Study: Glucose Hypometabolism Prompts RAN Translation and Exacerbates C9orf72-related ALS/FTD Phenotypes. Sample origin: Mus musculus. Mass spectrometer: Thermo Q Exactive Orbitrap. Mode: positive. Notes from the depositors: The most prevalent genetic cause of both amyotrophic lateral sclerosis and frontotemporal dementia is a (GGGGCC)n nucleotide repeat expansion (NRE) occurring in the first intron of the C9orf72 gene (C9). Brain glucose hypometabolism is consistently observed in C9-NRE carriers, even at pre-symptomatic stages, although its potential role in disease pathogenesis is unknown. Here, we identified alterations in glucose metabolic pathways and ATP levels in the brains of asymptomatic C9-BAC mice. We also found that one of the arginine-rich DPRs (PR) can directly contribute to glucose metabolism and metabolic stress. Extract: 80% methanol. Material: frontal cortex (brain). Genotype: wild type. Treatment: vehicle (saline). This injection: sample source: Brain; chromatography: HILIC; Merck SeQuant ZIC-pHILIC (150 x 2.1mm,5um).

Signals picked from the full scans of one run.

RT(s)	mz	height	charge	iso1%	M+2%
649	214.098	7.9e4	-	-	-
649	213.093	4.9e4	-	-	-
650	713.065	1.6e5	-	-	-
650	504.023	9.7e4	-	-	-
650	563.124	8.1e4	-	-	-
650	114.055	8.0e4	-	-	-
650	210.112	7.5e4	-	-	-
650	717.058	7.0e4	-	-	-
650	204.086	6.7e4	-	-	-
650	392.033	6.2e4	-	-	-
650	709.070	6.0e4	-	-	-
650	359.168	5.5e4	-	-	-
651	399.128	2.2e5	-	-	-
651	98.983	1.3e5	-	-	-
651	711.067	1.3e5	-	-	-
651	588.191	1.2e5	-	-	-
651	184.043	1.1e5	-	-	-
651	715.061	1.1e5	-	-	-
651	717.112	9.6e4	-	-	-
651	406.122	8.1e4	-	-	-
651	315.142	8.1e4	-	-	-
651	432.153	7.5e4	-	-	-
651	541.146	7.2e4	-	-	-
652	229.227	2.4e5	-	-	-
652	553.117	1.7e5	-	-	-
652	128.107	1.2e5	-	-	-
652	325.105	1.1e5	-	-	-
652	360.149	9.7e4	-	-	-
652	259.113	9.3e4	-	-	-
652	374.066	9.0e4	-	-	-
652	451.046	3.9e4	-	-	-
654	87.016	1.2e5	-	-	-
654	94.052	9.3e4	-	-	-
654	71.072	3.7e4	-	-	-
654	153.077	3.3e4	-	-	-
655	452.042	2.3e5	1	19	-
655	98.983	2.3e5	-	-	-
655	166.097	1.2e5	-	-	-
655	530.020	5.2e4	-	-	-
655	275.123	5.2e4	-	-	-
655	97.026	4.2e4	-	-	-
656	878.196	1.7e5	-	-	-
656	140.107	1.4e5	-	-	-
656	366.023	8.1e4	-	-	-
656	114.064	5.7e4	-	-	-
656	80.973	3.4e4	-	-	-
656	94.065	2.6e4	-	-	-
657	218.113	2.5e5	-	-	-
657	140.010	2.1e5	-	-	-
657	222.028	8.2e4	-	-	-
657	223.092	8.1e4	-	-	-
657	420.101	8.0e4	-	-	-
657	122.060	3.2e4	-	-	-
658	184.099	2.3e5	-	-	-
658	389.344	1.5e5	-	-	-
658	471.139	1.0e5	-	-	-
658	415.194	7.9e4	-	-	-
658	97.027	7.8e4	-	-	-
658	127.050	6.8e4	-	-	-
658	126.091	6.1e4	-	-	-
660	339.107	2.0e5	-	-	-
660	199.180	1.1e5	-	-	-
660	635.135	7.1e4	-	-	-
660	172.169	6.8e4	-	-	-
660	89.071	2.7e4	-	-	-
660	122.027	2.7e4	-	-	-
661	156.042	2.7e5	-	-	-
661	336.139	2.4e5	-	-	-
661	198.075	8.9e4	-	-	-
661	82.048	5.4e4	-	-	-
661	164.082	5.0e4	-	-	-
662	233.112	3.5e5	-	-	-
662	655.152	3.2e5	1	35	-
662	215.102	2.9e5	-	-	-
662	219.097	2.8e5	-	-	-
662	233.125	1.4e5	-	-	-
662	305.100	8.0e4	-	-	-
662	84.081	7.2e4	-	-	-
662	304.174	6.8e4	-	-	-
662	198.168	6.3e4	-	-	-
662	147.070	4.8e4	-	-	-
662	213.123	4.7e4	-	-	-
662	327.007	4.5e4	-	-	-
662	104.067	3.9e4	-	-	-
663	513.137	2.3e5	-	-	-
663	116.107	1.0e5	-	-	-
663	308.056	1.0e5	-	-	-
663	228.195	7.0e4	-	-	-
663	174.127	6.3e4	-	-	-
663	143.081	5.9e4	-	-	-
663	270.099	5.8e4	-	-	-
663	115.063	4.5e4	-	-	-
663	144.101	2.9e4	-	-	-
663	106.074	2.9e4	-	-	-
664	290.079	3.3e5	1	8	-
664	76.076	2.0e5	-	-	-
664	595.157	1.5e5	-	-	-
664	239.138	7.9e4	-	-	-
664	400.242	7.1e4	-	-	-
664	186.123	6.7e4	-	-	-
